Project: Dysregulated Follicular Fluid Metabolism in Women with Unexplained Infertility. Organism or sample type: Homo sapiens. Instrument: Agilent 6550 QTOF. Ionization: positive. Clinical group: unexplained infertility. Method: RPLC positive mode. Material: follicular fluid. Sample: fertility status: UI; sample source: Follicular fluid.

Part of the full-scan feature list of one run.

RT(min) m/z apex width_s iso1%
18.92 202.0451 4.2e2 29 -
18.92 133.0655 4.1e2 28 -
18.92 195.1352 3.8e2 24 -
18.92 141.0351 3.3e2 12 -
18.92 317.0089 3.2e2 19 -
18.92 250.9828 3.0e2 7 -
18.94 101.0789 4.4e2 9 -
18.94 136.0436 3.4e2 10 -
18.94 140.0330 2.9e2 6 -
18.95 112.9987 4.9e2 8 -
18.95 148.0430 4.7e2 10 -
18.95 164.9204 4.3e2 14 -
18.95 136.9659 2.5e2 10 -
18.97 187.0613 7.5e2 8 -
18.97 172.9884 4.4e2 26 -
18.99 120.0469 9.0e2 19 -
18.99 130.9963 5.9e2 21 -
18.99 117.9936 4.6e2 85 -
18.99 149.9445 3.8e2 6 -
18.99 279.2301 3.8e2 32 -
18.99 115.0391 3.7e2 12 -
18.99 103.0534 3.6e2 12 -
18.99 191.0790 3.2e2 12 -
19.00 166.0495 5.3e2 55 -
19.00 137.0421 5.2e2 14 -
19.00 155.0692 4.7e2 19 -
19.00 161.0703 4.5e2 5 -
19.00 182.0153 4.0e2 20 -
19.00 362.6974 3.2e2 19 -
19.02 115.0737 7.8e2 3 -
19.02 240.0830 3.8e2 10 -
19.02 102.0546 3.7e2 23 -
19.02 279.1567 3.7e2 26 -
19.04 163.0726 6.1e2 12 -
19.04 144.0424 5.6e2 81 -
19.04 144.0643 5.0e2 24 -
19.04 142.9827 5.0e2 17 -
19.04 146.0904 4.3e2 22 -
19.05 120.0496 6.9e2 9 -
19.05 237.0603 6.1e2 20 -
19.05 192.9272 5.2e2 15 -
19.05 452.8780 5.1e2 29 -
19.05 231.0826 4.2e2 29 -
19.05 199.0928 4.2e2 17 -
19.05 195.0982 3.9e2 11 -
19.05 198.0935 3.8e2 5 -
19.07 241.0475 6.7e2 103 -
19.07 214.9701 5.7e2 21 -
19.07 118.0653 5.0e2 13 -
19.07 426.6739 4.7e2 8 -
19.07 256.8184 2.8e2 13 -
19.11 123.0430 7.3e2 39 -
19.11 169.0855 5.3e2 61 -
19.11 144.9959 5.1e2 10 -
19.11 345.1664 4.0e2 10 -
19.11 225.1090 3.6e2 12 -
19.13 162.0641 6.5e2 12 -
19.13 124.0760 4.5e2 11 -
19.13 143.1058 3.7e2 26 -
19.15 149.0684 8.3e2 23 -
19.15 161.0593 7.6e2 23 -
19.15 171.0613 5.8e2 21 -
19.15 207.0788 4.5e2 37 -
19.15 165.0517 4.4e2 15 -
19.15 112.9760 4.1e2 14 -
19.15 128.1062 4.0e2 31 -
19.15 173.9976 2.9e2 19 -
19.15 313.2714 2.8e2 8 -
19.15 160.0037 2.7e2 10 -
19.16 161.0376 5.2e2 57 -
19.16 255.1077 3.0e2 6 -
19.18 187.0608 5.5e2 5 -
19.18 147.1145 3.7e2 12 -
19.18 158.0794 3.5e2 7 -
19.18 143.0829 3.0e2 5 -
19.21 259.0565 6.6e2 49 -
19.21 418.6593 3.3e2 26 -
19.23 166.0856 5.3e2 76 -
19.23 187.0639 5.1e2 8 -
19.23 237.0635 4.9e2 31 -
19.23 103.0533 4.0e2 7 -
19.23 198.1219 3.3e2 8 -
19.23 213.0146 3.0e2 11 -
19.25 133.9698 4.3e2 10 -
19.26 157.0679 5.9e2 18 -
19.31 133.1004 5.4e2 43 -
19.31 201.0732 5.2e2 15 -
19.31 225.1103 4.4e2 25 -
19.31 306.7637 4.4e2 78 -
19.31 300.9138 4.1e2 34 -
19.31 133.0658 4.1e2 27 -
19.31 197.0792 4.0e2 8 -
19.31 146.0912 3.7e2 32 -
19.31 287.0513 3.6e2 12 -
19.34 202.0453 4.5e2 15 -
19.34 255.0465 4.3e2 31 -
19.34 164.9201 3.8e2 18 -
19.34 231.0822 2.9e2 10 -
19.36 145.0668 7.2e2 36 -
19.36 195.1348 5.1e2 13 -
19.37 101.0189 4.3e2 24 -
19.37 223.0928 3.7e2 7 -
19.37 169.0493 3.1e2 10 -
19.39 190.8469 6.4e2 64 -
19.39 147.0227 3.7e2 26 -
19.39 211.0849 3.6e2 15 -
19.39 478.6144 2.5e2 11 -
19.41 147.9473 3.4e2 11 -
19.42 151.0381 4.4e2 35 -
19.42 133.9278 4.3e2 30 -
19.42 240.0573 4.1e2 10 -
19.42 265.0603 4.0e2 45 -
19.42 124.0755 3.6e2 6 -
19.44 120.0895 7.5e2 22 -
19.44 217.0122 4.5e2 18 -
19.44 182.0636 4.4e2 11 -
19.44 254.8222 3.7e2 10 -
19.46 144.9986 4.1e2 19 -
19.46 436.3390 3.5e2 13 -
19.46 317.2418 3.3e2 7 -
19.46 182.0146 3.0e2 8 -
19.50 181.0832 6.4e2 14 -
19.50 163.0730 6.1e2 28 -
19.50 191.0806 4.7e2 18 -
19.50 112.9771 4.2e2 14 -
19.50 214.9706 4.0e2 41 -
19.50 141.0901 3.4e2 20 -
19.50 360.7021 2.7e2 20 -
19.51 190.9309 5.6e2 102 -
19.51 179.1049 4.8e2 32 -
19.51 240.0837 4.5e2 21 -
19.51 218.0221 3.5e2 19 -
19.53 149.0683 8.1e2 19 -
19.53 165.0540 6.4e2 11 -
19.53 141.9578 4.3e2 15 -
19.55 108.0670 1.1e3 7 -
19.55 103.0536 4.2e2 44 -
19.55 164.0507 4.1e2 17 -
19.55 140.0355 3.5e2 8 -
19.56 126.0547 6.8e2 47 -
19.56 153.0577 6.0e2 32 -
19.58 279.2304 5.0e2 31 -
19.58 172.9883 4.8e2 35 -
19.58 189.9706 3.8e2 16 -
19.58 145.0997 2.8e2 12 -
19.60 142.9827 5.1e2 45 -
19.60 123.1158 5.0e2 31 -
19.60 188.0689 4.4e2 36 -
19.60 255.1044 3.7e2 13 -
19.60 147.1151 3.3e2 9 -
19.61 229.0106 5.1e2 23 -
19.61 193.0479 4.5e2 28 -
19.61 192.9284 3.8e2 11 -
19.61 100.0370 3.2e2 7 -
19.63 276.9778 7.7e2 20 -
19.63 237.0618 5.4e2 90 -
19.65 147.0528 1.3e3 148 -
19.65 125.0592 9.3e2 46 -
19.65 130.0852 4.2e2 58 -
19.69 169.0483 3.2e2 13 -
19.71 123.0431 6.4e2 31 -
19.71 102.0541 5.2e2 24 -
19.71 134.8859 3.9e2 15 -
19.72 128.0687 4.8e2 33 -
19.72 156.1374 4.5e2 11 -
19.72 171.0621 3.6e2 10 -
19.72 147.0224 3.6e2 8 -
19.74 134.0600 5.1e2 41 -
19.74 478.6147 3.2e2 17 -
19.76 127.0368 1.7e3 12 -
19.76 148.0402 7.0e2 40 -
19.76 127.5560 6.4e2 21 -
19.76 133.0652 5.9e2 18 -
19.76 364.7216 5.1e2 46 -
19.76 201.0734 4.9e2 7 -
19.76 137.1316 4.9e2 15 -
19.76 155.0415 4.6e2 18 -
19.77 125.0693 9.0e2 41 -
19.77 145.0381 5.1e2 8 -
19.77 128.1063 4.2e2 13 -
19.77 182.0168 3.2e2 10 -
19.77 129.0676 2.6e2 11 -
19.79 145.0681 6.3e2 13 -
19.79 141.9579 5.1e2 19 -
19.79 144.0634 4.3e2 29 -
19.79 161.0684 4.1e2 8 -
19.79 209.1150 3.8e2 18 -
19.79 139.9867 3.7e2 20 -
19.79 284.2645 3.1e2 9 -
19.81 146.0600 7.6e2 24 -
19.81 167.0688 6.7e2 77 -
19.81 101.0184 5.0e2 37 -
19.81 211.0900 3.7e2 22 -
19.81 147.1147 3.7e2 11 -
19.81 300.9139 3.3e2 11 -
19.82 109.0281 6.1e2 89 -
19.82 196.0651 2.7e2 6 -
19.84 238.0558 3.6e2 11 -
19.84 112.9767 3.5e2 15 -
19.84 213.0651 2.9e2 7 -
